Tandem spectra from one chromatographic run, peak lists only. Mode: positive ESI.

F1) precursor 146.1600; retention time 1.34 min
Mass,RelativeIntensity
82.0649,0.14
100.0755,1.00
101.0788,0.05

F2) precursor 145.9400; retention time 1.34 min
Mass,RelativeIntensity
82.0650,0.14
100.0755,1.00

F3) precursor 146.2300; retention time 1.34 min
Mass,RelativeIntensity
82.0650,0.15
100.0755,1.00
101.0789,0.06

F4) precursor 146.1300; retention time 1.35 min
Mass,RelativeIntensity
82.0650,0.13
100.0755,1.00
101.0788,0.04

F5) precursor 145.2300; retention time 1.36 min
Mass,RelativeIntensity
82.0649,0.14
100.0754,1.00

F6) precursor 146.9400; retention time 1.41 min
Mass,RelativeIntensity
82.0649,0.15
100.0754,1.00
101.0787,0.08

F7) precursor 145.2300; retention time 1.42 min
Mass,RelativeIntensity
82.0649,0.13
100.0754,1.00
128.0704,0.03

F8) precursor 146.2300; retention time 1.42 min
Mass,RelativeIntensity
82.0649,0.14
100.0754,1.00
101.0787,0.06

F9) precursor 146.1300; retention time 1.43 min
Mass,RelativeIntensity
82.0650,0.15
100.0755,1.00
101.0788,0.05

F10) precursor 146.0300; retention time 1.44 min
Mass,RelativeIntensity
82.0650,0.13
100.0755,1.00

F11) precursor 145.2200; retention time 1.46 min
Mass,RelativeIntensity
82.0649,0.13
100.0754,1.00

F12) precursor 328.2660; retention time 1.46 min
Mass,RelativeIntensity
75.0260,1.00
93.0366,0.07
98.9840,0.32
117.0728,0.18
144.0653,0.04
146.0811,0.09
162.0755,0.08
168.0632,0.10
182.0788,0.08
184.0576,0.35
184.1081,0.09
286.2177,0.13
304.2304,0.04

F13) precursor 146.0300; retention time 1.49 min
Mass,RelativeIntensity
82.0649,0.14
100.0754,1.00
101.0787,0.06
128.0703,0.03

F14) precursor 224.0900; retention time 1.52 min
Mass,RelativeIntensity
73.0647,0.06
113.9635,0.09
137.9641,0.04
141.9583,0.10
146.0809,0.04
149.0231,1.00
150.0265,0.16
152.0704,0.03
161.0596,0.09
177.0542,0.11
178.0859,0.56
179.0892,0.05
180.1018,0.14
224.0912,0.50

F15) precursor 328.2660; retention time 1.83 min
Mass,RelativeIntensity
75.0260,1.00
93.0365,0.10
98.9841,0.45
113.9636,0.42
117.0725,0.12
130.9790,0.12
132.9582,0.17
158.9736,0.18
174.9689,0.08
181.9897,0.44
183.9694,0.10
197.9846,0.23
202.9633,0.09
286.2190,0.13

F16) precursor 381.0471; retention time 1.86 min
Mass,RelativeIntensity
102.0910,0.05
130.9789,0.17
187.0049,0.18
189.0206,1.00
205.0159,0.05
207.0311,0.60

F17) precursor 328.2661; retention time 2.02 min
Mass,RelativeIntensity
75.0259,1.00
93.0362,0.07
98.9840,0.43
117.0727,0.12
286.2199,0.11
304.2281,0.08

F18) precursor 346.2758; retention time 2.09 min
Mass,RelativeIntensity
75.0260,1.00
89.0415,0.03
93.0366,0.09
117.0730,0.15
286.2198,0.58
287.2230,0.08
304.2300,0.31

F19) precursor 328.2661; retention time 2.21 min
Mass,RelativeIntensity
75.0260,1.00
89.0417,0.03
93.0365,0.08
98.9840,0.51
117.0728,0.14
286.2196,0.18
304.2283,0.03

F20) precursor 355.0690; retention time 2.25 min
Mass,RelativeIntensity
73.0468,1.00
91.0781,0.07
139.9721,0.07
161.0957,0.50
175.0726,0.06
176.1202,0.08
177.0908,0.26
192.0397,0.29
193.0479,0.12
246.1922,0.07
249.1837,0.57
268.9782,0.16
285.0100,0.43
337.0865,0.07

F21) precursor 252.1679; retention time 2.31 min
Mass,RelativeIntensity
59.0492,0.20
95.0857,0.04
105.0334,0.05
118.0317,0.09
120.0567,1.00
121.0599,0.07
137.8339,0.04
139.0390,0.05
149.0229,0.52
150.0261,0.07
154.9663,0.06
163.0752,0.17
180.0471,0.04

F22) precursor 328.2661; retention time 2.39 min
Mass,RelativeIntensity
75.0260,1.00
89.0414,0.06
93.0364,0.06
98.9840,0.47
117.0727,0.15
286.2187,0.16
304.2293,0.06

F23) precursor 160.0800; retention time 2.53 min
Mass,RelativeIntensity
56.9425,0.07
72.9371,0.12
74.0420,0.05
75.0261,0.28
92.0526,0.22
97.9687,0.24
113.9636,1.00
114.0913,0.35
118.0318,0.41
127.9793,0.08
133.0648,0.07
136.0425,0.07
141.9586,0.13
142.0862,0.05

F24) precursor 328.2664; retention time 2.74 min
Mass,RelativeIntensity
75.0260,1.00
89.0415,0.04
93.0366,0.04
98.9840,0.53
117.0726,0.13
246.8617,0.06
286.2199,0.10
304.2309,0.03

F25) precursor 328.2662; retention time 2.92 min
Mass,RelativeIntensity
75.0260,1.00
93.0365,0.10
98.9841,0.44
117.0729,0.15
246.8615,0.04
286.2188,0.14
304.2309,0.07

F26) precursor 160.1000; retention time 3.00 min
Mass,RelativeIntensity
56.9424,0.08
72.9371,0.11
74.0419,0.05
75.0260,0.22
92.0525,0.18
97.9686,0.23
113.9636,1.00
114.0912,0.25
118.0317,0.41
127.9790,0.06
133.0646,0.06
136.0424,0.08
141.9585,0.13
160.0966,0.63

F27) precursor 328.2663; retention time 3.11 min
Mass,RelativeIntensity
75.0260,1.00
89.0418,0.05
93.0365,0.08
98.9840,0.47
117.0730,0.14
246.8628,0.08
286.2197,0.14
304.2295,0.05

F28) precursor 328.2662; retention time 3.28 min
Mass,RelativeIntensity
75.0260,1.00
93.0363,0.09
98.9840,0.44
117.0731,0.15
137.0596,0.03
246.8629,0.09
286.2198,0.13

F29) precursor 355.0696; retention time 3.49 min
Mass,RelativeIntensity
53.9467,0.05
57.0885,0.06
73.0467,0.68
118.0776,0.13
128.9897,0.06
131.0500,0.06
161.0958,0.95
176.1194,0.46
177.0906,0.43
220.9519,0.07
249.1845,1.00
255.0641,0.11
273.0754,0.07
285.0093,0.33

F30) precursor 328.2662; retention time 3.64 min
Mass,RelativeIntensity
75.0260,1.00
93.0364,0.09
98.9840,0.61
117.0729,0.10
151.0751,0.03
167.0697,0.22
223.0043,0.06
238.9999,0.06
240.0075,0.08
246.8618,0.07
250.9998,0.03
286.2198,0.14
304.2293,0.07

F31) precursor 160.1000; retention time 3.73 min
Mass,RelativeIntensity
56.9424,0.08
72.9370,0.13
74.0418,0.03
75.0259,0.17
92.0524,0.14
97.9685,0.25
113.9634,1.00
114.0911,0.09
118.0316,0.27
127.9790,0.07
133.0645,0.05
136.0421,0.05
141.9583,0.13
160.0965,0.25

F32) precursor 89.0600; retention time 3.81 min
Mass,RelativeIntensity
61.0286,1.00
70.0651,0.32
72.0443,0.44
89.0595,0.09

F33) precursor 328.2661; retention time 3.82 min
Mass,RelativeIntensity
75.0260,1.00
89.0415,0.03
93.0365,0.06
98.9840,0.44
117.0729,0.15
181.0495,0.03
246.8625,0.09
264.8720,0.03
286.2184,0.15
304.2285,0.03

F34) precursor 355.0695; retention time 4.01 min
Mass,RelativeIntensity
73.0467,0.48
118.0776,0.11
160.1239,0.07
161.0960,0.62
176.1197,0.29
177.0912,0.43
204.0566,0.06
221.0546,0.57
249.1848,1.00
275.1712,0.06
285.0094,0.26
302.6864,0.07

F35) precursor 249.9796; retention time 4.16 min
Mass,RelativeIntensity
118.0777,0.28
120.0569,0.06
149.0234,0.07
160.1243,0.08
161.0960,1.00
162.0992,0.17
176.1193,0.06

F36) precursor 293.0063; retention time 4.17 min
Mass,RelativeIntensity
115.0391,0.04
129.0185,0.05
157.0495,0.30
166.9642,0.09
184.9742,0.67
194.9698,0.28
198.9530,0.15
205.9900,0.09
206.9931,0.14
207.9900,1.00
210.9911,0.20
226.0013,0.16
229.0016,0.05
250.9819,0.09

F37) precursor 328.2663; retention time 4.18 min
Mass,RelativeIntensity
75.0260,1.00
93.0365,0.08
98.9841,0.40
117.0729,0.15
286.2193,0.15
304.2298,0.06

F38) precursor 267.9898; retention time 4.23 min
Mass,RelativeIntensity
98.9839,0.12
168.9577,0.04
177.0911,0.31
182.9741,0.28
195.1017,0.52
196.9532,0.11
205.9898,1.00
206.9929,0.05
208.9545,0.04
225.9552,0.20
226.9639,0.19
244.9739,0.04
248.9713,0.04
249.9797,0.25

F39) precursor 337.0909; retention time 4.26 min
Mass,RelativeIntensity
85.0282,0.05
137.0234,0.17
182.9744,0.06
205.9896,1.00
225.9544,0.18
226.9612,0.06
227.0708,0.12
249.9793,0.91
250.9825,0.06
253.9503,0.10
255.0648,0.20
257.0804,0.06
267.9905,0.13
271.9620,0.09

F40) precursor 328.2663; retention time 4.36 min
Mass,RelativeIntensity
75.0260,1.00
93.0367,0.04
98.9841,0.48
117.0727,0.10
137.0230,0.03
286.2188,0.14
304.2313,0.08

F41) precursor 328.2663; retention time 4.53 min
Mass,RelativeIntensity
75.0260,1.00
89.0415,0.04
93.0364,0.11
98.9840,0.47
117.0728,0.15
246.8621,0.03
286.2198,0.12
304.2310,0.07

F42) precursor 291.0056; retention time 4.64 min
Mass,RelativeIntensity
60.9961,0.03
100.0759,0.03
137.9648,0.03
157.0834,0.92
182.9738,0.14
196.9532,0.08
205.9895,1.00
206.9928,0.04
208.9525,0.04
225.9558,0.07
226.9638,0.14
244.9758,0.04
249.9799,0.29
267.9911,0.04

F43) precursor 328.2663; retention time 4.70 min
Mass,RelativeIntensity
75.0260,1.00
93.0365,0.08
98.9840,0.44
117.0727,0.17
236.8788,0.03
246.8623,0.08
286.2192,0.11
304.2290,0.06

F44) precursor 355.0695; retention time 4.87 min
Mass,RelativeIntensity
71.0771,0.05
73.0468,0.54
89.0406,0.07
104.1350,0.06
118.0780,0.11
161.0963,0.84
176.1198,0.38
177.0915,0.49
249.1845,1.00
268.9804,0.13
285.0087,0.29
297.1070,0.06
332.3177,0.07

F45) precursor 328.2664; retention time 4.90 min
Mass,RelativeIntensity
75.0260,1.00
89.0414,0.04
93.0364,0.10
98.9841,0.58
117.0731,0.13
137.0233,0.03
246.8626,0.14
286.2190,0.13
304.2301,0.08

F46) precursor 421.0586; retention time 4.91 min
Mass,RelativeIntensity
66.0636,0.06
75.0259,0.57
82.9006,0.06
117.0729,0.15
117.0887,0.07
118.0049,0.06
137.0597,1.00
149.0447,0.49
149.0549,0.07
192.9955,0.16
253.0864,0.09
286.2177,0.08
299.0171,0.09

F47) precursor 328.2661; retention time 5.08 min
Mass,RelativeIntensity
75.0260,1.00
89.0414,0.04
93.0365,0.08
98.9841,0.50
117.0728,0.16
246.8621,0.07
286.2190,0.10
304.2283,0.03

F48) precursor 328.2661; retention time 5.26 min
Mass,RelativeIntensity
75.0260,1.00
89.0416,0.04
93.0364,0.08
98.9841,0.62
117.0728,0.15
218.8674,0.03
246.8622,0.09
286.2184,0.16
304.2294,0.07

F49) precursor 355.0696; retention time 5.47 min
Mass,RelativeIntensity
73.0468,0.86
90.9134,0.06
118.0771,0.13
157.0834,0.41
161.0959,1.00
176.1198,0.35
177.0910,0.37
229.0517,0.08
249.1845,0.88
268.9789,0.15
285.0085,0.56

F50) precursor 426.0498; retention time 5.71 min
Mass,RelativeIntensity
137.0598,0.04
210.9689,0.08
223.9764,0.37
237.9562,0.05
246.9922,1.00
297.0028,0.03
298.9990,0.23
316.0014,0.04
326.9948,0.17
343.9973,0.10

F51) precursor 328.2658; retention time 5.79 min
Mass,RelativeIntensity
75.0260,1.00
93.0362,0.09
98.9841,0.48
117.0728,0.13
286.2196,0.12
304.2281,0.03

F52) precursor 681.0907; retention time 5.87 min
Mass,RelativeIntensity
123.0437,0.29
135.0438,0.46
139.0382,0.51
222.9684,0.12
234.9680,0.08
255.0647,0.64
299.0009,0.64
325.9868,0.10
326.9940,1.00
327.9982,0.08
338.9936,0.15
345.0055,0.11
463.1801,0.08
608.3063,0.08

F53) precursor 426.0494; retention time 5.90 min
Mass,RelativeIntensity
137.0602,0.05
210.9685,0.05
223.9764,0.49
237.9558,0.10
241.9875,0.04
246.9923,1.00
247.9952,0.09
271.0958,0.09
298.9999,0.19
316.0003,0.04
318.8069,0.03
326.9940,0.18
343.9959,0.12

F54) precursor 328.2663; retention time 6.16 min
Mass,RelativeIntensity
75.0260,1.00
76.0255,0.03
89.0416,0.04
93.0365,0.08
98.9841,0.48
117.0728,0.12
218.8678,0.04
246.8615,0.10
286.2199,0.11
304.2303,0.08

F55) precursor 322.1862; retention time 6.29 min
Mass,RelativeIntensity
84.9596,0.03
123.0444,0.04
153.0186,0.04
223.0280,0.13
231.0648,0.24
235.0297,0.06
241.0501,0.05
251.0230,0.10
253.0390,0.04
259.0325,0.03
259.0598,1.00
260.0631,0.05
287.0541,0.27

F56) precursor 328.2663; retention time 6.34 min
Mass,RelativeIntensity
75.0260,1.00
89.0415,0.03
93.0364,0.10
98.9840,0.48
117.0727,0.14
149.0599,0.03
286.2190,0.11
304.2305,0.04

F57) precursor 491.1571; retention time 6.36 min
Mass,RelativeIntensity
137.0959,0.04
174.9687,0.13
175.1491,0.05
186.9689,0.04
234.9892,0.06
265.0880,0.25
307.0989,0.16
319.0999,0.05
325.1091,1.00
325.1438,0.04
326.1111,0.07
337.1116,0.22
404.8916,0.04
409.1329,0.05

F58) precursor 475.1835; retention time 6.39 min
Mass,RelativeIntensity
100.0391,0.05
158.9958,0.08
249.1158,0.21
267.1272,0.22
309.1355,1.00
310.1400,0.08
326.9273,0.07
412.9983,0.06

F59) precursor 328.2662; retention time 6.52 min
Mass,RelativeIntensity
75.0260,1.00
89.0415,0.03
93.0366,0.07
98.9841,0.49
117.0728,0.16
218.8672,0.06
246.8624,0.07
286.2200,0.13
304.2311,0.06

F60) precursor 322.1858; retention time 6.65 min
Mass,RelativeIntensity
123.0439,0.07
153.0186,0.03
179.0333,0.07
231.0652,0.35
259.0598,1.00
260.0642,0.14
287.0553,0.26
287.0873,0.04

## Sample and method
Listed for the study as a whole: Bacteria, Fungi
Mass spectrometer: Q Exactive Plus
Extract: 50% methanol soak
Material: wood shavings extract
Method: reverse phase LC-MS/MS, Q Exactive Plus
Title: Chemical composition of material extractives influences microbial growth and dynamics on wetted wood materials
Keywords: metabolomics, built environment, wood
